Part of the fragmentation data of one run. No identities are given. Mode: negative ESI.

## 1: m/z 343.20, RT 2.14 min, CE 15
TOP [>70%]: [180.9684 / 208.9581]
HIGH [30-70%]: [130.9817 / 144.9449 / 148.9499 / 162.9554 / 178.9431 / 186.9382 / 230.9477 / 273.9023 / 294.9463]
MID [10-30%]: [138.9193 / 145.9450 / 152.9723 / 190.9047 / 210.8716 / 256.8693 / 300.9178]

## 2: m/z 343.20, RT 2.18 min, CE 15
TOP [>70%]: [162.9539 / 170.8880]
HIGH [30-70%]: [118.9305 / 120.9551 / 128.8986 / 136.9347 / 152.9680 / 156.8957 / 180.9091 / 186.8732 / 187.8893 / 208.9613 / 256.8625 / 258.9214 / 276.9263 / 276.9356 / 277.9404 / 278.9428]

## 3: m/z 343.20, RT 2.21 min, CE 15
TOP [>70%]: [162.9552 / 204.9459 / 208.9615 / 236.8629 / 256.8766 / 299.8079]
HIGH [30-70%]: [134.9592 / 158.9764 / 180.9669 / 196.8581 / 232.9482 / 238.8960 / 248.9384 / 257.1043 / 259.8950 / 274.8871 / 278.8004 / 325.7959]

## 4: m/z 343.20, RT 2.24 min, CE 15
TOP [>70%]: [180.9663 / 208.9556]
HIGH [30-70%]: [92.9268 / 162.9544 / 164.9270 / 170.9411 / 172.8841 / 181.9664 / 209.8941 / 209.9595 / 230.9440 / 232.9341 / 242.8724 / 248.8167 / 254.8555 / 299.8745]
MID [10-30%]: [112.9260 / 150.9492]

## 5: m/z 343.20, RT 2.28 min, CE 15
TOP [>70%]: [114.9887 / 144.9436 / 208.9610 / 227.8477]
HIGH [30-70%]: [118.9639 / 120.9391 / 130.9841 / 148.8988 / 148.9680 / 156.9213 / 162.9537 / 164.9268 / 170.8851 / 209.9641 / 242.8089 / 250.9200 / 254.8728 / 276.8403]

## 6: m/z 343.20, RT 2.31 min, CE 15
TOP [>70%]: [208.9609]
HIGH [30-70%]: [148.9495 / 162.9565 / 180.9656]
MID [10-30%]: [136.9127 / 156.9049 / 158.9764 / 164.9268 / 170.9020 / 171.8901 / 208.9547 / 209.9116 / 212.8939 / 212.9610 / 216.9524 / 234.9334 / 254.8560 / 292.8527]

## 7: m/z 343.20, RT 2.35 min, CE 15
TOP [>70%]: [208.9641]
HIGH [30-70%]: [136.9380 / 148.9526 / 163.9556 / 172.9819 / 180.9659 / 206.8989 / 210.9580 / 238.8870 / 248.9384 / 253.8482 / 277.9354]
MID [10-30%]: [129.0024 / 162.9560 / 209.9670 / 218.9811 / 276.9347 / 292.9324]

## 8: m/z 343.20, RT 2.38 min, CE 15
TOP [>70%]: [162.9563 / 180.9661]
HIGH [30-70%]: [140.9233 / 148.9473 / 194.9673 / 208.9623 / 220.9435]
MID [10-30%]: [110.9199 / 114.9469 / 136.9322 / 170.8837 / 204.9513 / 228.8822 / 242.9660 / 260.8298 / 260.8862 / 276.9434 / 284.8656]

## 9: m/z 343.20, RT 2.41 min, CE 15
TOP [>70%]: [208.9601]
HIGH [30-70%]: [100.9565 / 180.9650 / 214.9354 / 242.8873 / 259.9402 / 291.8765 / 325.7975]
MID [10-30%]: [89.0225 / 170.8837 / 181.9655 / 206.9010 / 216.9099 / 236.8891 / 276.9448 / 277.9357 / 296.9065 / 300.8512]

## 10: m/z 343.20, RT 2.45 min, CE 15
TOP [>70%]: [186.9413 / 208.9600 / 209.9639 / 214.9367]
HIGH [30-70%]: [152.9732 / 160.9760 / 162.9555 / 163.1907 / 170.9437 / 180.9626 / 206.9371 / 222.9596 / 250.9229 / 256.8730 / 258.8453 / 266.8641 / 278.8175 / 285.8694]

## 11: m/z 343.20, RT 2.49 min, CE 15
TOP [>70%]: [208.9600 / 256.8639 / 276.9351]
HIGH [30-70%]: [120.9534 / 122.9513 / 145.9526 / 148.9495 / 148.9556 / 152.9731 / 158.9480 / 162.9538 / 170.8812 / 180.9667 / 210.9581 / 230.9424 / 233.1969 / 298.8618 / 326.8739]

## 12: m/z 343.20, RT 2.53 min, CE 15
TOP [>70%]: [208.9592]
HIGH [30-70%]: [102.9875 / 119.9724 / 136.9338 / 140.9180 / 148.9500 / 164.9263 / 180.9671 / 212.8606 / 226.8776 / 230.9387 / 256.8631 / 258.9265 / 276.9385 / 277.9354]
MID [10-30%]: [130.9823 / 138.9228 / 146.9596]

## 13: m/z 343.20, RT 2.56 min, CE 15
TOP [>70%]: [208.9596]
HIGH [30-70%]: [162.9556]
MID [10-30%]: [103.9897 / 104.9585 / 107.9283 / 112.9182 / 140.9206 / 148.9469 / 160.9345 / 180.9650 / 180.9696 / 184.9050 / 193.0462 / 210.9599 / 232.8466 / 276.9294 / 281.8607 / 294.9457]

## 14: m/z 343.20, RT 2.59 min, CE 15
TOP [>70%]: [162.9548]
HIGH [30-70%]: [148.9498 / 164.9270 / 180.9669 / 208.9607 / 214.9335 / 276.9329]
MID [10-30%]: [130.9758 / 159.8803 / 180.9614 / 182.9696 / 186.9194 / 206.9374 / 230.8952 / 260.8680 / 271.1904 / 274.9152 / 277.8979]

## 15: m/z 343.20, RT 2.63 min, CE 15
TOP [>70%]: [148.9483 / 208.9610 / 276.9338]
HIGH [30-70%]: [132.9834 / 156.8038 / 162.9541 / 164.9272 / 178.8616 / 214.9381 / 221.8579 / 229.8706 / 232.8428 / 234.9048 / 234.9439 / 291.9485 / 329.8249]
MID [10-30%]: [246.8474 / 325.8549]

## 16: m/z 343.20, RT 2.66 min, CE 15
TOP [>70%]: [180.9647]
HIGH [30-70%]: [136.9309 / 145.9458 / 208.9620 / 210.9593 / 274.8370]
MID [10-30%]: [99.9269 / 126.9052 / 156.9072 / 158.9795 / 162.9617 / 180.0593 / 182.9597 / 188.9698 / 232.9227 / 240.8732 / 276.8388 / 298.8666]

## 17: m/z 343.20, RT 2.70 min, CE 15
TOP [>70%]: [138.9207 / 163.9544]
HIGH [30-70%]: [115.9221 / 162.9549 / 164.9258 / 166.0008 / 180.9656 / 203.1482 / 204.9528 / 208.9591 / 229.9937 / 230.8465 / 236.8633 / 242.8831 / 248.9427 / 256.9701 / 277.9340 / 284.8670]

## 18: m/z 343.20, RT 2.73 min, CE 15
TOP [>70%]: [94.9258 / 148.9501 / 180.9648 / 186.9421 / 208.9621 / 260.8917]
HIGH [30-70%]: [120.9537 / 122.9530 / 136.9400 / 142.0105 / 148.9755 / 156.8946 / 192.9480 / 232.9033 / 265.8716 / 294.9464 / 300.8981 / 324.8104]

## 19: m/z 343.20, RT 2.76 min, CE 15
TOP [>70%]: [134.9616 / 164.9271 / 180.9657 / 230.8426 / 254.8407 / 278.9361 / 296.8607]
HIGH [30-70%]: [73.9539 / 130.9796 / 146.9617 / 152.9710 / 174.8162 / 174.9588 / 191.9531 / 234.8405 / 234.9512 / 236.8601 / 276.9632]

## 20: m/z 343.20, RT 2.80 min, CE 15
TOP [>70%]: [162.9554]
HIGH [30-70%]: [160.9748 / 164.9229 / 180.9662 / 193.9709 / 276.8354]
MID [10-30%]: [148.9532 / 150.9427 / 154.9044 / 154.9212 / 164.9297 / 184.8735 / 208.9576 / 230.8467 / 276.9359 / 277.8589 / 282.8691 / 283.8086]

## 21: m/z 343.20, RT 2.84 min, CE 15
TOP [>70%]: [162.9556]
HIGH [30-70%]: [114.9017 / 115.1122 / 118.9629 / 138.9216 / 179.8877 / 187.9280 / 207.9375 / 208.9596 / 245.8801 / 276.8302 / 276.9359 / 278.8977]
MID [10-30%]: [146.9803 / 172.9765 / 185.8904 / 206.8746 / 231.8743]

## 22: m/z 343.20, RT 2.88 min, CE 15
TOP [>70%]: [180.9668]
HIGH [30-70%]: [104.9596 / 144.9546 / 154.8966 / 164.9289 / 180.9629 / 181.9708 / 190.9486 / 205.9543 / 208.9650 / 294.9484]
MID [10-30%]: [160.9757 / 210.9568 / 218.9371 / 230.9364 / 230.9416 / 274.8189 / 316.9302]

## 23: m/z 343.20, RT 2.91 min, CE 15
TOP [>70%]: [286.1425]
HIGH [30-70%]: [181.9669 / 208.9581 / 209.9640 / 286.0775 / 286.1095 / 286.1754 / 286.2102 / 286.9899 / 287.0428]
MID [10-30%]: [148.9684 / 158.9785 / 164.9242 / 214.9138 / 223.9638 / 253.8521 / 278.9150 / 286.2408]

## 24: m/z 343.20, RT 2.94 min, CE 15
TOP [>70%]: [208.9600]
HIGH [30-70%]: [154.9221 / 162.9564 / 276.9305]
MID [10-30%]: [122.9502 / 136.9339 / 144.9444 / 146.8676 / 148.9471 / 164.9331 / 176.9644 / 208.8949 / 216.9205 / 231.9283 / 236.8624 / 246.2166 / 276.9530 / 288.8127]

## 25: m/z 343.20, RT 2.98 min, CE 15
TOP [>70%]: [208.9632 / 276.9453]
HIGH [30-70%]: [208.9586 / 208.9724 / 238.8839 / 298.8456 / 298.8641 / 328.7764]
MID [10-30%]: [159.9828 / 162.9549 / 164.9273 / 214.9573 / 230.8640 / 232.9281 / 240.8759 / 252.1160 / 255.8702 / 275.8654]

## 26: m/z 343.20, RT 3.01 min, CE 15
TOP [>70%]: [208.9595]
HIGH [30-70%]: [162.9528 / 163.9375 / 206.9339 / 208.9639 / 230.9421 / 256.8384 / 270.8060 / 320.8677]
MID [10-30%]: [83.0221 / 122.9491 / 145.9462 / 172.9348 / 180.9648 / 207.8970 / 210.9592 / 232.8414 / 298.8622]

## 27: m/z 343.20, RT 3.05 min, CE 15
TOP [>70%]: [208.9604 / 276.9356 / 278.9062]
HIGH [30-70%]: [118.9648 / 130.9843 / 146.8656 / 152.9192 / 162.9548 / 164.9262 / 167.0365 / 180.9763 / 182.9639 / 209.9631 / 214.9124 / 224.9586 / 259.9271 / 285.8097 / 286.7805]

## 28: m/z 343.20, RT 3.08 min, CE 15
TOP [>70%]: [180.9679 / 208.9607 / 230.9342]
HIGH [30-70%]: [102.9878 / 135.9620 / 144.9422 / 156.9063 / 162.9539 / 164.9250 / 240.8805]
MID [10-30%]: [114.9520 / 148.9491 / 162.9620 / 231.9282 / 232.8398 / 253.8518 / 257.8940 / 258.9292]

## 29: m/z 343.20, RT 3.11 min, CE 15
TOP [>70%]: [162.9551]
HIGH [30-70%]: [164.9269]
MID [10-30%]: [116.9860 / 145.9475 / 148.9485 / 180.9661 / 198.9314 / 206.9351 / 208.9644 / 231.9056 / 239.9292 / 246.8476 / 248.9436 / 254.8558 / 276.9312 / 278.9091 / 299.8702 / 300.8999]

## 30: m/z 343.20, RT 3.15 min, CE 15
TOP [>70%]: [114.9897 / 208.9635]
HIGH [30-70%]: [89.0244 / 121.9559 / 156.9012 / 164.9341 / 170.9454 / 180.9628 / 180.9708 / 208.9519 / 230.9292 / 232.8485 / 256.8697 / 278.9349]
MID [10-30%]: [170.8823 / 174.9573 / 274.8511 / 280.8454]

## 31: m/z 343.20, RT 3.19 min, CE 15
TOP [>70%]: [180.9644 / 208.9606]
HIGH [30-70%]: [130.9865 / 148.9474 / 278.9251]
MID [10-30%]: [162.9559 / 164.9251 / 172.9429 / 174.9578 / 176.9057 / 188.9439 / 200.9347 / 201.0059 / 207.8529 / 208.9767 / 230.9289 / 256.8496 / 276.9329]

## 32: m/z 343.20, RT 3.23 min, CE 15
TOP [>70%]: [162.9558 / 208.9597]
HIGH [30-70%]: [144.9443 / 164.9270]
MID [10-30%]: [120.9538 / 140.9186 / 146.9612 / 164.9504 / 180.9655 / 186.9419 / 204.9510 / 217.8567 / 230.9093 / 232.9469 / 268.9295 / 271.8235 / 276.9363 / 297.7766]

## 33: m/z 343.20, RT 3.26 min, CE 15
TOP [>70%]: [125.8750 / 149.9522 / 164.9262 / 208.9616]
HIGH [30-70%]: [118.9658 / 135.9652 / 140.9160 / 144.9436 / 148.9598 / 170.8814 / 170.9350 / 181.9649 / 181.9720 / 189.8858 / 254.9319 / 287.8370 / 296.8494 / 314.8030]

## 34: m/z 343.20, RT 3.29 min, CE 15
TOP [>70%]: [162.9548 / 208.9594]
HIGH [30-70%]: [106.9536 / 154.8978 / 180.9631 / 209.9575 / 214.9350 / 245.8583 / 248.9442]
MID [10-30%]: [120.9563 / 159.9790 / 184.1653 / 250.8166 / 258.9276 / 264.8953 / 325.7845 / 326.8626 / 335.2609]

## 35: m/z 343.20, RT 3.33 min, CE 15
TOP [>70%]: [162.9540 / 208.9599]
HIGH [30-70%]: [102.9922 / 106.9922 / 112.9223 / 138.9206 / 148.9500 / 158.9741 / 158.9797 / 166.9351 / 180.9641 / 181.9675 / 209.9614 / 214.9117 / 234.8326 / 258.9398 / 262.9449 / 324.8973]

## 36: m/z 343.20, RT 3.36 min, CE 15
TOP [>70%]: [208.9592]
HIGH [30-70%]: [162.9539 / 180.9653 / 209.9619 / 232.9255 / 236.8704 / 304.9216]
MID [10-30%]: [104.9599 / 120.9465 / 134.9613 / 138.9198 / 148.9465 / 164.9274 / 230.8418 / 246.7926 / 256.8576 / 256.8669 / 298.8601]

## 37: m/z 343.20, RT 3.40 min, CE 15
TOP [>70%]: [150.9465 / 180.9646 / 208.9598]
HIGH [30-70%]: [120.9538 / 135.9585 / 136.9381 / 144.8696 / 148.9475 / 154.9102 / 162.9551 / 164.9275 / 208.9643 / 214.9426 / 228.8518 / 230.8782 / 230.9287 / 241.8148 / 250.9418]

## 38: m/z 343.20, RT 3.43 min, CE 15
TOP [>70%]: [182.9645]
HIGH [30-70%]: [120.9548 / 150.9470 / 164.9279 / 164.9492 / 208.9615 / 230.9325 / 232.9115 / 232.9393 / 270.8795]
MID [10-30%]: [120.9609 / 134.9604 / 162.9551 / 208.9495 / 242.8769 / 254.8547 / 258.9241 / 298.8669]

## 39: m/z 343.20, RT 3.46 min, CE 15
TOP [>70%]: [180.9674 / 255.8871]
HIGH [30-70%]: [106.9563 / 120.9581 / 138.9247 / 150.9465 / 158.9819 / 164.9533 / 208.9611 / 210.8874 / 230.9416 / 231.9471 / 234.9337 / 238.8781 / 244.8533 / 256.8787 / 260.8779 / 302.8844]

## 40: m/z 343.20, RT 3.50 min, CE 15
TOP [>70%]: [162.9571]
HIGH [30-70%]: [116.9863 / 151.9453 / 180.9677 / 187.0118 / 190.9479 / 201.9331 / 220.9467 / 230.9446 / 276.8943 / 298.8654]
MID [10-30%]: [120.9563 / 144.9455 / 148.9491 / 170.9025 / 230.9162 / 232.9501 / 276.9401]

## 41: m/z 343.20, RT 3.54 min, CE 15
TOP [>70%]: [180.9676]
HIGH [30-70%]: [122.9511 / 141.8659 / 144.9459 / 150.9497 / 214.8812 / 230.9340 / 254.8534 / 275.8177 / 286.8564 / 288.7419]
MID [10-30%]: [88.9902 / 136.9402 / 182.9642 / 186.9431 / 195.8902 / 275.8957 / 276.9539]

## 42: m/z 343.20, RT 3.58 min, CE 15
TOP [>70%]: [100.9656 / 162.9549]
HIGH [30-70%]: [110.9240 / 138.9174 / 138.9220 / 140.9186 / 180.9645 / 186.9400 / 206.8466 / 208.9595 / 230.9297 / 234.9236 / 276.9360 / 278.9171 / 283.9120]
MID [10-30%]: [159.9769 / 160.9788 / 276.8390]

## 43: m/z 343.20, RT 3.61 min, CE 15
TOP [>70%]: [139.9376 / 162.9557 / 172.9775 / 180.9694 / 208.9646 / 230.9420 / 240.8948 / 278.9086]
HIGH [30-70%]: [156.9071 / 202.9258 / 206.9482 / 232.9414 / 260.9260 / 268.8556 / 278.9361 / 284.8566 / 297.8583 / 318.8825]

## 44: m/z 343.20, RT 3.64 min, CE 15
TOP [>70%]: [208.9620]
HIGH [30-70%]: [140.9181 / 190.9581 / 276.8399]
MID [10-30%]: [144.8704 / 185.8953 / 207.9242 / 208.8833 / 209.9658 / 215.8687 / 230.9404 / 232.8428 / 239.8369 / 248.9474 / 267.8214 / 274.8248 / 296.9427 / 327.8156]

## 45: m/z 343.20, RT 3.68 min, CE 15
TOP [>70%]: [162.9559 / 164.9284 / 276.9395]
HIGH [30-70%]: [139.9239 / 158.9948 / 164.9516 / 208.9628 / 210.9111 / 214.9380 / 232.9403 / 236.8637 / 250.9300 / 278.9430]
MID [10-30%]: [110.9333 / 148.9506 / 208.9358 / 268.8991 / 285.8376]

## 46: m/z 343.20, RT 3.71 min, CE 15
TOP [>70%]: [162.9546]
HIGH [30-70%]: [208.9607 / 300.8887 / 309.2260]
MID [10-30%]: [134.9622 / 145.9451 / 162.9593 / 164.9254 / 166.9250 / 180.9704 / 186.9457 / 189.9321 / 222.9249 / 234.8593 / 248.9385 / 252.9534 / 272.2363 / 274.9587]

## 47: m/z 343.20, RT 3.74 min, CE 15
TOP [>70%]: [208.9603]
HIGH [30-70%]: [148.9496 / 160.9296 / 162.9551 / 180.9668 / 192.9464 / 201.9337 / 230.9441]
MID [10-30%]: [148.9827 / 163.9536 / 164.9369 / 169.0331 / 208.8721 / 243.8333 / 258.9318 / 272.0804 / 274.9249 / 278.9099]

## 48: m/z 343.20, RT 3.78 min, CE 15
TOP [>70%]: [162.9567]
HIGH [30-70%]: [180.9662 / 208.9645 / 222.9255]
MID [10-30%]: [120.9395 / 128.8979 / 132.9667 / 148.9494 / 148.9549 / 154.9720 / 206.9064 / 214.8722 / 221.8865 / 222.9601 / 276.9363 / 288.8333 / 297.9795 / 327.8123]

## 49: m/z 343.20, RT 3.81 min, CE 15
TOP [>70%]: [208.9606]
HIGH [30-70%]: [140.9164 / 156.9034 / 230.9435 / 255.9839 / 256.8680 / 296.9416]
MID [10-30%]: [130.9795 / 136.9352 / 149.9522 / 166.9792 / 209.8607 / 253.8556 / 267.9503 / 276.8981 / 282.8911 / 286.9056 / 300.9197]

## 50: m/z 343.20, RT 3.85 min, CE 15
TOP [>70%]: [180.9673 / 204.9514 / 218.9821 / 234.9264]
HIGH [30-70%]: [94.9276 / 123.9432 / 148.9445 / 163.9546 / 171.9605 / 191.9477 / 209.9620 / 213.8728 / 217.8857 / 223.9601 / 244.8512 / 264.8809 / 276.9272 / 276.9381]

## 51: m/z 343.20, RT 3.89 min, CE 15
TOP [>70%]: [165.9880 / 166.0414 / 208.9612]
HIGH [30-70%]: [148.9487 / 160.9800 / 162.9556 / 164.9290 / 166.0636 / 166.0891 / 166.1439 / 166.8360 / 172.8627 / 180.9708 / 258.9288 / 292.8674 / 294.9497 / 298.8611]
MID [10-30%]: [146.9618]

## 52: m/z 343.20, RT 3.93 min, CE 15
TOP [>70%]: [208.9601]
HIGH [30-70%]: [148.9509 / 248.9424 / 276.9381 / 278.9103]
MID [10-30%]: [150.9474 / 159.9848 / 161.9351 / 162.9561 / 176.9964 / 180.9657 / 189.9318 / 190.9309 / 200.8771 / 230.9296 / 254.8609 / 276.9261 / 324.3717]

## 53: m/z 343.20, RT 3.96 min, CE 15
TOP [>70%]: [180.9651 / 208.9618]
HIGH [30-70%]: [112.9250 / 162.9568 / 164.9256 / 230.9361 / 240.8954 / 247.9246]
MID [10-30%]: [120.0608 / 174.9621 / 181.9692 / 210.9628 / 252.8566 / 253.1542 / 265.7471 / 274.8512 / 277.7941 / 286.9519]

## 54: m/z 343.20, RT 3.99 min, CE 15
TOP [>70%]: [208.9625]
HIGH [30-70%]: [133.0164 / 144.9472 / 148.9500 / 156.9994 / 161.9845 / 162.9588 / 180.9665 / 203.0257 / 214.9323 / 230.9299 / 232.9271 / 250.2961 / 276.9373 / 298.9420]
MID [10-30%]: [148.9821 / 193.9165 / 318.8499]

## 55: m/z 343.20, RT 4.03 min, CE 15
TOP [>70%]: [162.9558]
HIGH [30-70%]: [136.9342 / 163.9603 / 164.9270 / 208.9560 / 224.8517 / 285.8476]
MID [10-30%]: [165.9819 / 166.9268 / 176.9557 / 178.9328 / 200.9287 / 208.9614 / 214.9129 / 218.9699 / 248.9359 / 258.9345 / 284.8077]

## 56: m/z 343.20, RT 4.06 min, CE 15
TOP [>70%]: [208.9595]
HIGH [30-70%]: [148.9480 / 180.9657 / 180.9706 / 209.9637 / 276.9369]
MID [10-30%]: [131.9265 / 138.9198 / 140.9176 / 145.0514 / 151.9479 / 162.9542 / 182.9607 / 215.9311 / 228.9332 / 230.2458 / 278.9481 / 279.8438]

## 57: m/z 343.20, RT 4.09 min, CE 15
TOP [>70%]: [150.9468 / 162.9538 / 208.9605]
HIGH [30-70%]: [99.9272 / 113.0140 / 138.9240 / 144.9465 / 148.9503 / 148.9553 / 156.9959 / 180.9670 / 181.9665 / 196.9433 / 230.8493 / 230.9411 / 248.9419 / 250.9420 / 277.9398]

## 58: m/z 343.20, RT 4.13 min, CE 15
TOP [>70%]: [162.9562 / 208.9613]
HIGH [30-70%]: [170.8844 / 180.9658 / 180.9700 / 274.8397 / 276.9348 / 284.8708]
MID [10-30%]: [144.9461 / 202.9197 / 205.9512 / 206.9380 / 212.9464 / 218.9828 / 258.9278 / 284.8874 / 302.8104 / 316.8468]

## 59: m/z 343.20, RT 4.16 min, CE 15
TOP [>70%]: [162.9546 / 162.9593 / 208.9637 / 230.8782]
HIGH [30-70%]: [126.9937 / 142.9472 / 160.9761 / 162.8928 / 163.9565 / 180.9680 / 190.9326 / 210.9452 / 210.9605 / 214.9338 / 228.8718 / 248.9402 / 274.9021 / 276.9355]

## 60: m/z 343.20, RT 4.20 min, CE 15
TOP [>70%]: [180.9658 / 206.9492 / 208.9621]
HIGH [30-70%]: [134.9624 / 138.9177 / 138.9219 / 162.9541 / 170.8844 / 181.9639 / 208.9366 / 209.8419 / 230.9280 / 242.8733 / 244.9755 / 248.9410 / 256.8496 / 260.8737 / 276.9324]

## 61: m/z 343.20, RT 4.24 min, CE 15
TOP [>70%]: [162.9537 / 180.9665]
HIGH [30-70%]: [144.9436 / 148.9500 / 208.9597 / 226.9467 / 252.9632]
MID [10-30%]: [116.9505 / 120.9548 / 167.8667 / 204.9484 / 230.8444 / 230.8825 / 270.8807 / 276.8456 / 278.8910 / 285.8205 / 298.8318]

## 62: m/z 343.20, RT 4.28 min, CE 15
TOP [>70%]: [180.9663 / 208.9539 / 208.9634]
HIGH [30-70%]: [104.9591 / 120.9569 / 140.9163 / 148.9683 / 150.9455 / 162.9586 / 163.9637 / 164.9256 / 186.9416 / 187.9772 / 234.9266 / 258.9306 / 266.9594 / 276.9363 / 295.9509]

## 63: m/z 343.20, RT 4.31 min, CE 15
TOP [>70%]: [129.0028 / 140.9227 / 164.9278 / 180.9644 / 208.9580 / 286.9605]
HIGH [30-70%]: [156.9028 / 162.9547 / 163.9595 / 164.9318 / 166.9348 / 214.0255 / 216.8668 / 240.8765 / 274.8765 / 276.9375 / 278.9043 / 282.8890]

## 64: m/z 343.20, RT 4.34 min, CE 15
TOP [>70%]: [190.9497 / 208.9618 / 276.9376]
HIGH [30-70%]: [136.9314 / 140.9188 / 162.9538 / 164.9249 / 180.9649 / 181.9644 / 187.9234 / 191.7877 / 209.9611 / 213.8537 / 236.8586 / 250.8641 / 258.9250 / 277.8949 / 327.8031]

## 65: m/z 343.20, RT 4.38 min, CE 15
TOP [>70%]: [180.9667 / 208.9597]
HIGH [30-70%]: [121.9535 / 122.9528 / 130.9845 / 136.9349 / 156.9039 / 158.9500 / 159.9510 / 162.9559 / 181.9669 / 188.8786 / 196.8881 / 230.9456 / 253.2202 / 274.8253 / 276.9565 / 278.9092]

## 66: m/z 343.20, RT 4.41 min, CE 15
TOP [>70%]: [208.9599]
MID [10-30%]: [94.9299 / 120.9549 / 148.9522 / 162.9544 / 180.9683 / 204.9516 / 209.9602 / 210.9589 / 212.9359 / 213.0289 / 230.9456 / 230.9522 / 254.8531 / 274.9142 / 275.8233 / 278.9154 / 295.9509]

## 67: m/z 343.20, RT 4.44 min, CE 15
TOP [>70%]: [208.9643]
HIGH [30-70%]: [104.9583 / 149.9465 / 164.9298 / 180.9634 / 185.9090 / 190.8735 / 208.9534 / 236.8609 / 240.8115 / 249.8377 / 258.9376 / 276.9341 / 276.9464 / 278.9109 / 283.7309 / 317.1563]
MID [10-30%]: [118.9658]

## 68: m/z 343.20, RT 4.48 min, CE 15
TOP [>70%]: [208.9612 / 233.0032]
HIGH [30-70%]: [148.9477 / 160.9947 / 162.9502 / 162.9569 / 192.9376 / 209.9608 / 238.8578 / 243.8583 / 248.9566 / 250.9552 / 256.8370 / 275.9571 / 276.9364 / 278.9043 / 294.9493 / 309.0554]

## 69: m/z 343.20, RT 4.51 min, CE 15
TOP [>70%]: [180.9647 / 208.9609 / 230.9414]
HIGH [30-70%]: [78.9578 / 104.9602 / 118.9412 / 120.9548 / 144.9438 / 148.9493 / 162.9557 / 166.9291 / 187.9293 / 216.9303 / 224.8911 / 236.8619 / 251.9590 / 258.9294 / 298.8639]

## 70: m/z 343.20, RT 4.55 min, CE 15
TOP [>70%]: [180.9673 / 208.9620 / 276.9372]
HIGH [30-70%]: [104.9585 / 134.9590 / 148.9480 / 150.9489 / 162.9478 / 162.9560 / 170.9977 / 190.9501 / 230.9345 / 237.8552 / 248.9506 / 252.8671 / 272.9783 / 278.9066 / 300.9276]

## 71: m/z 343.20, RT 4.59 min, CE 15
TOP [>70%]: [120.9560 / 162.9544 / 164.9275 / 180.9648 / 208.9603 / 276.9382]
HIGH [30-70%]: [114.9881 / 134.9631 / 138.9218 / 160.9368 / 186.9415 / 226.9431 / 230.9403 / 246.8804 / 258.9253 / 258.9363 / 297.8695 / 335.3817]

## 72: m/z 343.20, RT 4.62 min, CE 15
TOP [>70%]: [208.9603]
HIGH [30-70%]: [148.9479]
MID [10-30%]: [130.9805 / 138.9216 / 148.9684 / 162.9520 / 162.9589 / 164.9523 / 178.9572 / 181.0203 / 210.9553 / 230.9279 / 231.9399 / 277.9353 / 278.9166 / 284.8679 / 296.9007 / 302.9732]

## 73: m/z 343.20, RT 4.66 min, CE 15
TOP [>70%]: [208.9612 / 209.9610]
HIGH [30-70%]: [122.9506 / 126.9564 / 130.0055 / 148.9514 / 162.9515 / 168.0155 / 181.9644 / 194.9510 / 208.9149 / 208.9960 / 230.9288 / 232.9465 / 254.8636 / 258.8744 / 276.8376 / 298.8664]

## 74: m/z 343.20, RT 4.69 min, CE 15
TOP [>70%]: [136.9342 / 148.9481 / 152.8704 / 165.9027 / 208.9624]
HIGH [30-70%]: [143.9499 / 152.9704 / 156.8996 / 164.9261 / 176.9549 / 181.9698 / 208.8418 / 208.9493 / 210.9659 / 242.8897 / 264.9222 / 270.8735 / 277.9321]

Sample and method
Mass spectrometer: Waters SYNAPT G2-S
